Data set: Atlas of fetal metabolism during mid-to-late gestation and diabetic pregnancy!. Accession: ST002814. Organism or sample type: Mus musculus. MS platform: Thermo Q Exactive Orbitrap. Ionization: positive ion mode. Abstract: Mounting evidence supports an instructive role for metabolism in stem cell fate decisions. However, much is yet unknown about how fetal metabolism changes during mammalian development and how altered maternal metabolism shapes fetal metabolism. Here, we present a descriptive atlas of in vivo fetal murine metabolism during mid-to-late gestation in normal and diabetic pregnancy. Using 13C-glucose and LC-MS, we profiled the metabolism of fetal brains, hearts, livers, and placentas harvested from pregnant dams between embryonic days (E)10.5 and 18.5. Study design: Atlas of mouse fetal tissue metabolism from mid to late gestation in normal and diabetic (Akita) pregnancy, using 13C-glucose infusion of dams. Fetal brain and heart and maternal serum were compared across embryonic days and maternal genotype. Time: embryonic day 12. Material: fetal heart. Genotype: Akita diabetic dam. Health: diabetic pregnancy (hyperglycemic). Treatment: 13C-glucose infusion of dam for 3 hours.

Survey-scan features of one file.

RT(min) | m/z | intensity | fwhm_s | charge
7.87 | 160.097 | 2.7e4 | 16 | -
7.87 | 151.097 | 2.5e4 | 28 | -
7.87 | 657.275 | 2.1e4 | 13 | -
7.92 | 295.114 | 1.4e5 | 25 | 1
7.92 | 219.098 | 1.0e5 | 16 | -
7.92 | 105.074 | 8.2e4 | 31 | -
7.92 | 157.074 | 7.7e4 | 58 | -
7.92 | 245.113 | 6.5e4 | 19 | -
7.92 | 318.130 | 5.2e4 | 25 | -
7.92 | 87.045 | 5.0e4 | 16 | -
7.92 | 265.024 | 4.9e4 | 21 | -
7.92 | 123.041 | 2.8e4 | 22 | -
7.92 | 272.071 | 2.3e4 | 16 | -
7.92 | 434.335 | 2.1e4 | 16 | -
7.97 | 190.071 | 2.8e5 | 21 | -
7.97 | 293.092 | 2.1e5 | 21 | -
7.97 | 184.054 | 2.0e5 | 21 | -
7.97 | 270.064 | 2.0e5 | 28 | -
7.97 | 273.075 | 1.4e5 | 21 | -
7.97 | 315.158 | 1.4e5 | 24 | -
7.97 | 310.057 | 1.1e5 | 21 | -
7.97 | 148.038 | 1.0e5 | 25 | -
7.97 | 124.999 | 9.7e4 | 12 | -
7.97 | 296.091 | 8.2e4 | 28 | -
7.97 | 393.117 | 7.2e4 | 15 | -
7.97 | 156.098 | 6.3e4 | 83 | -
7.97 | 233.077 | 6.1e4 | 18 | -
7.97 | 361.155 | 6.0e4 | 43 | -
7.97 | 575.142 | 5.5e4 | 15 | -
7.97 | 316.077 | 4.5e4 | 13 | -
8.02 | 441.148 | 1.6e5 | 21 | -
8.02 | 98.984 | 1.1e5 | 15 | -
8.02 | 203.114 | 1.0e5 | 15 | -
8.02 | 305.101 | 9.7e4 | 21 | -
8.02 | 168.033 | 8.1e4 | 31 | -
8.02 | 109.060 | 7.4e4 | 18 | -
8.02 | 758.207 | 6.3e4 | 12 | -
8.02 | 201.054 | 6.3e4 | 15 | -
8.02 | 203.074 | 6.0e4 | 12 | -
8.07 | 359.148 | 2.5e5 | 34 | -
8.07 | 202.071 | 2.2e5 | 22 | -
8.07 | 175.071 | 2.2e5 | 21 | -
8.07 | 437.135 | 1.9e5 | 18 | -
8.07 | 88.113 | 1.3e5 | 18 | -
8.07 | 438.138 | 1.2e5 | 21 | 1
8.07 | 499.143 | 9.5e4 | 25 | -
8.07 | 474.151 | 9.0e4 | 22 | -
8.07 | 148.068 | 8.9e4 | 25 | -
8.07 | 596.156 | 8.4e4 | 22 | -
8.07 | 150.061 | 8.0e4 | 25 | -
8.07 | 184.181 | 6.5e4 | 25 | -
8.07 | 150.048 | 6.3e4 | 19 | -
8.07 | 146.980 | 5.9e4 | 100 | -
8.07 | 149.070 | 5.3e4 | 25 | -
8.07 | 252.108 | 5.2e4 | 12 | -
8.07 | 764.228 | 5.2e4 | 15 | -
8.07 | 156.073 | 5.1e4 | 37 | -
8.07 | 104.062 | 4.5e4 | 25 | -
8.07 | 80.973 | 2.6e4 | 15 | -
8.12 | 125.000 | 2.6e5 | 22 | -
8.12 | 184.273 | 2.1e5 | 15 | -
8.12 | 493.123 | 2.1e5 | 25 | 1
8.12 | 654.206 | 1.2e5 | 15 | -
8.12 | 86.096 | 1.0e5 | 22 | -
8.12 | 85.048 | 5.0e4 | 22 | -
8.12 | 799.241 | 4.7e4 | 25 | -
8.12 | 164.092 | 4.4e4 | 31 | -
8.12 | 161.128 | 3.7e4 | 34 | -
8.17 | 148.067 | 2.4e5 | 28 | -
8.17 | 98.984 | 2.3e5 | 19 | -
8.17 | 309.088 | 2.3e5 | 25 | -
8.17 | 149.058 | 1.9e5 | 25 | -
8.17 | 339.143 | 1.6e5 | 25 | -
8.17 | 185.048 | 1.5e5 | 18 | -
8.17 | 103.059 | 1.3e5 | 15 | -
8.17 | 582.211 | 1.3e5 | 16 | -
8.17 | 148.109 | 1.2e5 | 37 | -
8.17 | 339.108 | 1.2e5 | 15 | -
8.17 | 263.055 | 1.2e5 | 41 | -
8.17 | 148.084 | 1.1e5 | 34 | -
8.17 | 351.110 | 1.1e5 | 22 | -
8.17 | 264.048 | 1.0e5 | 44 | -
8.17 | 164.074 | 9.6e4 | 22 | -
8.17 | 331.126 | 8.9e4 | 22 | -
8.17 | 246.080 | 7.6e4 | 25 | -
8.17 | 91.784 | 7.0e4 | 15 | -
8.17 | 150.046 | 6.1e4 | 25 | -
8.17 | 151.064 | 6.0e4 | 22 | -
8.17 | 151.067 | 5.8e4 | 25 | -
8.17 | 91.287 | 5.2e4 | 22 | -
8.17 | 425.044 | 4.8e4 | 22 | -
8.17 | 156.042 | 4.5e4 | 22 | -
8.17 | 150.076 | 4.2e4 | 22 | -
8.17 | 98.982 | 4.1e4 | 28 | -
8.22 | 148.066 | 1.9e5 | 28 | -
8.22 | 148.012 | 1.8e5 | 28 | -
8.22 | 331.070 | 1.6e5 | 22 | -
8.22 | 359.169 | 1.3e5 | 16 | -
8.22 | 212.176 | 1.3e5 | 16 | -
8.22 | 149.015 | 5.0e4 | 28 | -
8.22 | 150.018 | 4.0e4 | 28 | -
8.22 | 104.107 | 4.0e4 | 25 | -
8.28 | 222.029 | 2.7e5 | 22 | -
8.28 | 159.076 | 2.6e5 | 25 | 1
8.28 | 297.588 | 1.5e5 | 16 | -
8.28 | 186.160 | 1.5e5 | 25 | -
8.28 | 148.107 | 1.2e5 | 28 | -
8.28 | 325.120 | 7.9e4 | 22 | -
8.28 | 264.055 | 4.9e4 | 47 | -
8.33 | 158.045 | 2.0e5 | 19 | -
8.33 | 184.010 | 1.5e5 | 19 | -
8.33 | 381.103 | 1.4e5 | 13 | -
8.33 | 360.150 | 1.4e5 | 59 | -
8.33 | 336.140 | 1.2e5 | 19 | -
8.33 | 285.119 | 5.7e4 | 16 | -
8.33 | 421.112 | 4.9e4 | 22 | -
8.33 | 417.143 | 4.8e4 | 12 | -
8.33 | 274.103 | 4.6e4 | 16 | -
8.33 | 134.086 | 4.3e4 | 19 | -
8.33 | 142.134 | 3.1e4 | 13 | -
8.38 | 116.035 | 1.7e5 | 22 | -
8.38 | 88.040 | 1.7e5 | 22 | -
8.38 | 170.042 | 1.5e5 | 16 | -
8.38 | 339.093 | 1.4e5 | 19 | 1
8.38 | 198.037 | 1.0e5 | 16 | -
8.38 | 144.066 | 9.9e4 | 19 | -
8.38 | 284.033 | 8.1e4 | 16 | -
8.38 | 263.050 | 7.7e4 | 50 | -
8.38 | 358.122 | 6.1e4 | 16 | -
8.38 | 271.104 | 5.0e4 | 19 | -
8.38 | 117.038 | 4.7e4 | 16 | -
8.38 | 132.066 | 3.8e4 | 65 | -
8.38 | 373.164 | 3.4e4 | 16 | -
8.38 | 154.044 | 3.1e4 | 320 | -
8.38 | 117.066 | 2.0e4 | 35 | -
8.43 | 428.179 | 9.7e4 | 16 | -
8.43 | 250.051 | 8.8e4 | 19 | -
8.43 | 378.069 | 8.2e4 | 16 | -
8.43 | 134.049 | 5.8e4 | 13 | -
8.43 | 134.003 | 4.9e4 | 12 | -
8.43 | 356.087 | 4.5e4 | 16 | -
8.43 | 89.043 | 3.8e4 | 22 | -
8.43 | 361.075 | 3.0e4 | 12 | -
8.43 | 505.086 | 2.1e4 | 13 | -
8.48 | 156.027 | 1.6e5 | 16 | -
8.48 | 195.003 | 1.3e5 | 16 | -
8.48 | 365.106 | 1.3e5 | 19 | -
8.48 | 340.028 | 9.6e4 | 38 | -
8.48 | 306.058 | 8.9e4 | 16 | -
8.48 | 511.097 | 8.8e4 | 13 | -
8.48 | 560.079 | 6.7e4 | 16 | -
8.48 | 134.063 | 5.7e4 | 13 | -
8.48 | 476.160 | 5.4e4 | 44 | -
8.48 | 134.029 | 5.1e4 | 25 | -
8.48 | 178.009 | 5.0e4 | 13 | -
8.48 | 302.064 | 4.5e4 | 16 | -
8.48 | 314.127 | 4.3e4 | 16 | -
8.48 | 381.079 | 4.0e4 | 13 | -
8.48 | 156.056 | 3.5e4 | 45 | -
8.48 | 306.076 | 3.2e4 | 16 | -
8.48 | 74.024 | 2.9e4 | 25 | -
8.48 | 156.129 | 2.8e4 | 19 | -
8.48 | 320.074 | 2.6e4 | 13 | -
8.48 | 309.069 | 2.3e4 | 13 | -
8.48 | 248.170 | 1.7e4 | 49 | -
8.48 | 284.295 | 1.6e4 | 49 | -
8.48 | 270.100 | 1.4e4 | 13 | -
8.54 | 561.198 | 2.0e5 | 16 | 1
8.54 | 311.117 | 1.6e5 | 22 | -
8.54 | 316.134 | 1.4e5 | 22 | 1
8.54 | 312.120 | 1.3e5 | 19 | -
8.54 | 282.118 | 1.1e5 | 19 | -
8.54 | 567.218 | 8.4e4 | 16 | -
8.54 | 313.123 | 7.9e4 | 19 | -
8.54 | 188.055 | 6.8e4 | 16 | -
8.54 | 116.107 | 6.0e4 | 25 | -
8.54 | 176.031 | 5.7e4 | 22 | -
8.54 | 292.103 | 5.1e4 | 19 | 1
8.54 | 190.047 | 4.6e4 | 16 | -
8.54 | 308.065 | 3.7e4 | 13 | -
8.54 | 304.100 | 3.4e4 | 13 | -
8.54 | 315.130 | 2.9e4 | 19 | -
8.54 | 255.009 | 2.6e4 | 22 | -
8.54 | 125.071 | 2.6e4 | 276 | -
8.54 | 433.076 | 2.3e4 | 13 | -
8.54 | 249.108 | 2.2e4 | 16 | -
8.54 | 189.059 | 2.0e4 | 16 | -
8.54 | 162.113 | 2.0e4 | 45 | -
8.54 | 172.072 | 2.0e4 | 13 | -
8.54 | 406.039 | 1.7e4 | 13 | -
8.54 | 294.109 | 1.6e4 | 13 | -
8.59 | 431.073 | 1.3e5 | 19 | -
8.59 | 136.097 | 7.6e4 | 22 | -
8.59 | 741.127 | 6.2e4 | 16 | 1
8.59 | 345.132 | 3.6e4 | 19 | -
8.59 | 564.208 | 3.6e4 | 16 | 1
8.59 | 343.123 | 2.7e4 | 19 | -
8.59 | 280.103 | 2.7e4 | 16 | -
8.59 | 359.096 | 2.7e4 | 16 | -
8.59 | 164.056 | 2.6e4 | 22 | -
